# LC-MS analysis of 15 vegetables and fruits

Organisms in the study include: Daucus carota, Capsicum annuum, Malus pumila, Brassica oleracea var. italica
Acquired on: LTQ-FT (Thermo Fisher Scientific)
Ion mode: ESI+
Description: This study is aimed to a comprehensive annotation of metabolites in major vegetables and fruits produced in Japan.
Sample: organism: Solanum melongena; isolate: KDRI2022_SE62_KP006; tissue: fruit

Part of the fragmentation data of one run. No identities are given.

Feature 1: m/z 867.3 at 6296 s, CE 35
{"data": [[357.1, 100], [355.1, 83], [356.0, 59], [282.1, 57], [281.1, 56], [267.0, 56], [373.0, 52], [358.1, 49], [341.0, 49], [817.6, 46], [283.1, 41], [431.1, 39], [446.9, 32], [447.7, 32], [326.4, 31], [429.0, 28], [371.9, 25], [269.0, 25], [342.2, 24], [325.1, 24], [250.9, 24], [370.7, 23], [343.2, 22], [268.1, 21], [446.0, 18], [816.2, 17], [504.0, 17], [445.2, 16]]}

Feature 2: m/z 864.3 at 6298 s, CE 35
{"data": [[355.0, 100], [356.1, 73], [281.1, 44], [428.9, 34], [371.0, 31], [342.0, 25], [357.1, 25], [267.0, 25], [429.9, 24], [816.3, 22], [341.0, 21], [343.1, 20], [430.9, 19], [282.0, 18], [446.0, 17], [373.0, 17], [445.0, 16], [504.0, 16], [372.1, 15], [325.0, 13], [251.0, 13], [447.0, 11], [267.9, 11], [283.1, 10], [504.9, 9], [269.0, 9], [327.0, 8], [326.0, 8]]}

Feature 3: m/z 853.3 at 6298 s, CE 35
{"data": [[853.6, 100], [834.6, 77], [816.5, 65], [785.6, 58], [835.6, 45], [807.4, 38], [653.6, 35], [561.2, 35], [643.6, 31], [765.3, 28], [740.7, 27], [820.1, 27], [479.1, 26], [513.1, 25], [589.3, 25], [358.1, 24], [617.0, 23], [751.3, 23], [778.6, 21], [267.0, 18], [678.1, 17], [528.8, 16], [722.1, 16], [767.4, 16], [803.8, 15], [355.1, 15], [619.3, 14], [820.7, 14]]}

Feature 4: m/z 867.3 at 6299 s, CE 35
{"data": [[355.9, 100], [355.0, 99], [357.0, 91], [281.0, 41], [358.1, 39], [282.2, 38], [370.9, 36], [268.1, 33], [372.1, 31], [267.1, 29], [817.6, 29], [447.2, 29], [343.0, 28], [799.7, 28], [429.0, 27], [446.0, 27], [430.1, 26], [373.0, 26], [341.1, 25], [283.1, 22], [250.9, 21], [445.1, 20], [431.0, 19], [505.0, 18], [342.1, 18], [816.7, 17], [327.0, 14], [849.3, 13]]}

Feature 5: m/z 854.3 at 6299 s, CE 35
{"data": [[804.6, 100], [835.7, 91], [807.3, 82], [779.5, 75], [836.7, 73], [723.4, 67], [817.5, 62], [772.4, 60], [657.1, 58], [344.3, 53], [768.2, 50], [682.5, 46], [726.8, 44], [323.3, 41], [356.0, 41], [793.5, 37], [800.6, 37], [612.6, 33], [643.4, 32], [518.0, 30], [414.3, 29], [633.5, 28], [510.6, 28], [719.3, 28], [433.3, 27], [418.4, 25], [686.7, 25], [786.6, 24]]}

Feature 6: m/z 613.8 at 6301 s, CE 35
{"data": [[217.2, 100], [278.3, 83]]}

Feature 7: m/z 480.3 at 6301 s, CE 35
{"data": [[360.1, 100], [462.7, 40]]}

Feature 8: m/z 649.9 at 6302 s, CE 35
{"data": [[553.7, 100], [589.4, 78], [281.3, 49], [631.5, 41], [613.8, 38], [588.5, 31], [606.6, 31], [351.4, 27], [594.5, 27], [371.2, 26], [302.6, 16], [280.4, 14]]}

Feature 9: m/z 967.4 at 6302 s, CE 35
{"data": [[485.3, 100], [883.3, 96], [909.7, 90], [950.8, 65], [948.5, 62], [415.3, 19], [605.6, 15]]}

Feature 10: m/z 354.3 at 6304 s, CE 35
{"data": [[313.2, 100], [331.0, 33], [295.2, 8]]}

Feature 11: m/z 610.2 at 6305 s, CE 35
{"data": [[355.1, 100], [267.0, 18], [592.5, 9], [283.2, 7], [280.9, 5], [371.1, 4], [251.0, 4], [415.2, 4], [489.0, 4], [596.0, 3], [591.3, 3]]}

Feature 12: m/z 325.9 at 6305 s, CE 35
{"data": [[269.2, 100], [284.7, 54], [268.2, 18], [270.2, 11], [308.1, 11], [307.3, 7], [305.1, 5], [213.1, 4], [305.7, 3], [302.5, 3]]}

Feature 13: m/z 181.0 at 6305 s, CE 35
{"data": [[139.8, 100], [163.0, 3]]}

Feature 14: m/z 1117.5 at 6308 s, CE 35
{"data": [[1074.3, 100], [1108.6, 42], [751.0, 29], [983.9, 17], [810.1, 16], [833.1, 15], [1026.3, 13], [775.0, 13], [723.4, 13], [954.1, 10], [868.7, 9], [1068.2, 8], [805.5, 7], [415.0, 7], [697.8, 6], [941.3, 6], [430.6, 6], [865.7, 5], [473.1, 5]]}

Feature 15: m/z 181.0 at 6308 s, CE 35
{"data": [[139.9, 100], [163.1, 4], [153.0, 4]]}

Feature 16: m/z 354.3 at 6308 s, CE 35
{"data": [[313.0, 100], [331.0, 31], [295.1, 6], [330.4, 3], [267.0, 3]]}

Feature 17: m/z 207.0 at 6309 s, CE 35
{"data": [[165.9, 100]]}

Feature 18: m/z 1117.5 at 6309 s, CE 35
{"data": [[1036.5, 100], [971.6, 53], [410.4, 30], [1031.1, 24], [995.0, 22], [424.9, 17], [496.4, 12]]}

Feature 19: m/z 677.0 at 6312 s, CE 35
{"data": [[606.4, 100], [633.4, 100], [364.0, 78], [651.5, 63], [487.4, 60], [540.2, 60], [597.1, 40], [539.1, 38], [320.8, 37], [583.3, 36], [630.2, 34], [530.6, 23]]}

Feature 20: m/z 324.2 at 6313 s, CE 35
{"data": [[268.1, 100], [306.0, 3], [303.8, 3], [211.9, 3]]}

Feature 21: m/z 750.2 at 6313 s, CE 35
{"data": [[730.0, 100], [321.0, 62], [700.8, 56]]}

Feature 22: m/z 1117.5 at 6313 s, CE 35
{"data": [[962.3, 100], [977.2, 46], [665.6, 30]]}

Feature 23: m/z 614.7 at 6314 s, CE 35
{"data": [[552.5, 100], [222.8, 62], [569.3, 52], [540.4, 47], [330.0, 44], [596.6, 28], [512.5, 26], [389.8, 21]]}

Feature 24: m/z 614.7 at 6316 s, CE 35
{"data": [[597.3, 100], [549.5, 82], [591.9, 78], [602.6, 73], [585.0, 43], [320.3, 36], [584.2, 28], [573.2, 27], [596.0, 24], [308.5, 18], [571.5, 15]]}

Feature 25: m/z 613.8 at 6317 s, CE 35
{"data": [[540.6, 100], [340.0, 36], [465.0, 26], [471.7, 25], [509.1, 24], [549.4, 17]]}

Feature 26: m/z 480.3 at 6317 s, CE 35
{"data": [[435.6, 100], [462.1, 69], [438.9, 61], [464.9, 28], [309.2, 24], [476.3, 23], [473.4, 15], [457.7, 14], [470.4, 13], [442.3, 13], [462.9, 12], [364.1, 9], [372.8, 9], [418.4, 8], [379.0, 8], [407.4, 8], [350.1, 8], [311.1, 7], [437.9, 6], [451.9, 5], [207.2, 4], [319.0, 4], [253.9, 4]]}

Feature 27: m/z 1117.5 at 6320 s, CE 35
{"data": [[1094.2, 100], [1117.7, 43], [990.3, 34], [807.5, 29]]}

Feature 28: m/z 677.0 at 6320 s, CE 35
{"data": [[636.2, 100], [663.2, 80], [667.3, 74], [645.7, 61], [311.3, 60], [418.1, 38], [481.4, 35], [499.0, 34], [615.5, 31], [334.5, 25], [546.6, 22], [530.9, 20]]}

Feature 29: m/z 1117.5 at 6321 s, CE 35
{"data": [[1078.3, 100], [982.7, 41]]}

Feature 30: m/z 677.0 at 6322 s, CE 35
{"data": [[658.4, 100], [662.0, 97], [662.9, 77], [633.0, 67], [644.8, 60], [653.4, 60], [652.4, 54], [677.4, 40], [633.9, 40], [635.3, 37], [631.2, 33], [613.6, 28], [498.2, 28], [540.3, 26], [249.8, 23], [588.8, 23], [509.1, 23], [649.7, 20], [541.3, 19], [615.1, 16], [457.1, 14], [596.5, 12], [570.1, 11]]}

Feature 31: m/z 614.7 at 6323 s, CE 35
{"data": [[600.1, 100], [307.3, 65], [557.1, 62], [606.6, 60], [596.9, 58], [597.5, 34], [567.0, 28], [286.1, 26], [553.7, 23], [568.7, 21], [574.1, 20], [480.3, 19], [505.2, 19], [442.0, 18], [468.5, 17], [417.3, 17], [570.1, 16], [359.2, 14], [452.3, 11], [350.3, 10]]}

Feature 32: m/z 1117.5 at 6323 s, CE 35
{"data": [[1066.3, 100], [1074.1, 100]]}

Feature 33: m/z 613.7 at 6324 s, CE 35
{"data": [[595.3, 100], [604.5, 89], [558.1, 85], [585.6, 52], [578.7, 47], [552.9, 40], [572.7, 36], [567.6, 25], [613.7, 24], [307.3, 23], [553.5, 22], [540.3, 22], [522.8, 20], [598.5, 18], [497.2, 18], [256.3, 18], [584.6, 17], [481.0, 16], [505.5, 15], [284.1, 13], [508.3, 13], [599.6, 12], [464.7, 12], [425.5, 11], [306.5, 11], [543.4, 10], [569.8, 10], [257.3, 8]]}

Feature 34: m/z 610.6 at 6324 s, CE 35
{"data": [[597.5, 100], [592.9, 76], [554.2, 47], [569.5, 47], [601.4, 41], [564.9, 38], [305.4, 37], [426.0, 33], [574.4, 32], [589.6, 32], [504.8, 26], [602.1, 24], [582.0, 22], [563.7, 19], [435.4, 18], [221.1, 17], [550.3, 17], [558.4, 16], [588.3, 14], [599.8, 12], [582.6, 10], [566.0, 8]]}

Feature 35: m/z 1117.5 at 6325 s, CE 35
{"data": [[986.9, 100], [880.5, 62], [1027.2, 59], [1043.3, 57]]}

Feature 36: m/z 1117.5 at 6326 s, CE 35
{"data": [[414.9, 100], [896.3, 92], [795.4, 79], [1117.9, 48]]}

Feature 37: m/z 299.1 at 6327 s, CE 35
{"data": [[281.1, 100], [289.9, 34], [253.1, 26], [257.8, 19], [255.1, 17], [280.5, 15], [283.2, 15], [278.6, 13], [269.1, 13], [270.4, 11], [203.0, 8], [271.2, 8], [299.2, 7], [250.0, 7], [214.2, 7], [284.0, 6], [240.0, 6], [139.1, 6], [257.0, 5], [239.2, 5], [223.0, 5], [236.9, 5], [107.9, 5], [267.1, 4], [256.1, 4], [112.0, 4], [285.9, 4], [272.2, 4]]}

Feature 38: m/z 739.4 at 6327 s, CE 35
{"data": [[577.3, 100], [694.5, 28], [726.6, 19], [709.1, 17], [433.3, 16], [573.8, 14], [649.0, 12], [704.5, 11], [721.2, 11], [236.1, 8], [596.2, 8], [676.5, 8], [723.6, 8], [253.2, 7], [643.8, 6], [372.3, 6], [397.3, 6], [546.7, 4], [659.6, 4], [693.5, 4], [739.6, 3], [650.5, 3]]}

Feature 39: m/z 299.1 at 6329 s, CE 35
{"data": [[280.8, 100], [298.7, 69], [271.1, 31], [285.6, 27], [258.0, 21], [282.0, 18], [218.7, 17], [278.7, 15], [257.2, 15], [217.2, 14], [272.0, 14], [211.8, 12], [289.8, 10], [261.1, 10], [255.1, 8], [258.7, 8], [212.8, 8], [267.7, 8], [169.8, 7], [254.1, 6], [269.9, 5], [283.9, 4], [250.8, 3]]}

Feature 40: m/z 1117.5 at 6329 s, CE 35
{"data": [[1102.2, 100], [1050.8, 54], [1037.9, 27]]}

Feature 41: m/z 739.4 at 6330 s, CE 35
{"data": [[577.3, 100], [433.1, 21], [721.1, 16], [664.0, 15], [649.4, 14], [253.3, 12], [720.1, 10], [557.7, 10], [729.1, 9], [427.3, 9], [721.8, 9], [646.9, 8], [702.4, 8], [707.7, 7], [299.1, 6], [403.3, 6], [379.2, 6], [664.8, 5], [686.0, 4], [507.4, 4], [483.4, 4], [647.9, 4], [711.5, 3], [706.9, 3], [415.6, 3], [397.6, 3]]}

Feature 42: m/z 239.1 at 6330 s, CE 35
{"data": [[221.1, 100], [161.0, 11], [194.8, 8], [238.8, 7], [211.1, 5], [222.0, 5], [120.0, 4]]}

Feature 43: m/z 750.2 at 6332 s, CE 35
{"data": [[454.9, 100], [706.8, 81], [309.2, 76], [670.8, 49], [731.1, 46]]}

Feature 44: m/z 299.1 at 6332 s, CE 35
{"data": [[280.7, 100], [283.1, 61], [253.0, 31], [282.3, 24], [257.9, 22], [118.9, 22], [276.6, 19], [171.0, 19]]}

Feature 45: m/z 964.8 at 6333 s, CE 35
{"data": [[918.0, 100]]}

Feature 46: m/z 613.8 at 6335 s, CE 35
{"data": [[523.7, 100], [569.4, 52], [596.0, 46], [586.2, 38], [541.3, 37], [595.2, 33], [307.5, 29], [537.0, 29], [539.8, 27], [567.3, 24], [574.1, 21], [590.7, 16], [602.2, 15], [598.8, 14], [577.7, 13], [585.4, 13], [572.9, 13], [522.6, 12], [604.5, 12], [592.8, 11], [451.9, 11], [530.0, 11], [533.9, 11], [509.0, 11], [543.7, 9], [199.8, 8], [467.2, 8], [605.7, 8]]}

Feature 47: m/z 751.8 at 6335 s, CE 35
{"data": [[721.1, 100], [734.1, 69], [741.8, 66], [722.7, 46], [719.1, 39], [705.9, 37], [733.2, 37], [736.3, 34], [728.4, 32], [661.6, 24], [707.4, 22], [724.0, 21], [616.9, 21], [671.7, 21], [740.7, 20], [686.9, 20], [721.9, 18], [697.0, 17], [742.8, 15], [561.1, 15], [660.6, 14], [691.0, 14], [665.9, 14], [715.1, 14], [626.9, 13], [751.4, 13], [679.1, 12], [592.6, 12]]}

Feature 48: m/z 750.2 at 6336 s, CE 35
{"data": [[732.4, 100], [731.0, 74], [713.3, 63], [679.3, 62], [629.7, 44], [423.2, 39], [704.4, 37], [686.6, 35], [740.6, 30], [731.6, 30], [650.4, 19], [720.3, 18], [692.6, 17], [693.4, 15], [705.5, 14], [481.0, 13], [718.9, 12], [419.2, 12], [707.2, 10], [660.2, 9], [738.4, 9], [733.3, 9], [633.7, 8], [701.3, 8]]}

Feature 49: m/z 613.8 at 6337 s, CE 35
{"data": [[596.1, 100], [595.2, 51], [541.1, 49], [604.9, 31], [569.7, 29], [613.5, 27], [601.9, 23], [593.4, 22], [591.3, 22], [604.2, 20], [523.7, 20], [489.8, 19], [543.9, 18], [559.4, 17], [572.7, 16], [549.4, 15], [552.7, 14], [553.6, 13], [574.1, 13], [507.1, 13], [566.8, 13], [590.3, 13], [598.4, 12], [533.7, 12], [592.4, 11], [599.9, 11], [488.7, 11], [606.7, 10]]}

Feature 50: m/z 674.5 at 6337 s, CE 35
{"data": [[656.8, 100], [655.8, 74], [653.5, 41], [630.4, 38], [633.7, 37], [616.6, 36], [610.3, 26], [674.4, 24], [614.3, 24], [584.7, 23], [665.4, 23], [568.2, 22], [651.4, 21], [637.5, 20], [627.1, 20], [441.8, 20], [628.0, 19], [631.7, 19], [593.9, 19], [657.6, 18], [581.6, 17], [658.6, 17], [595.5, 17], [612.4, 17], [617.9, 16], [642.5, 15], [632.8, 14], [619.1, 13]]}

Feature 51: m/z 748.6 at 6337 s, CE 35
{"data": [[730.1, 100], [545.9, 24], [691.4, 23], [741.8, 22], [698.6, 21], [702.5, 20], [690.2, 20], [583.6, 20], [695.1, 19], [646.0, 19], [731.6, 19], [607.1, 19], [730.8, 18], [703.5, 17], [319.8, 15], [529.6, 15], [686.0, 15], [681.0, 14], [707.1, 14], [346.1, 14], [738.8, 14], [311.3, 13], [662.5, 12], [589.0, 12], [727.3, 12], [446.4, 11], [574.1, 11], [387.1, 11]]}
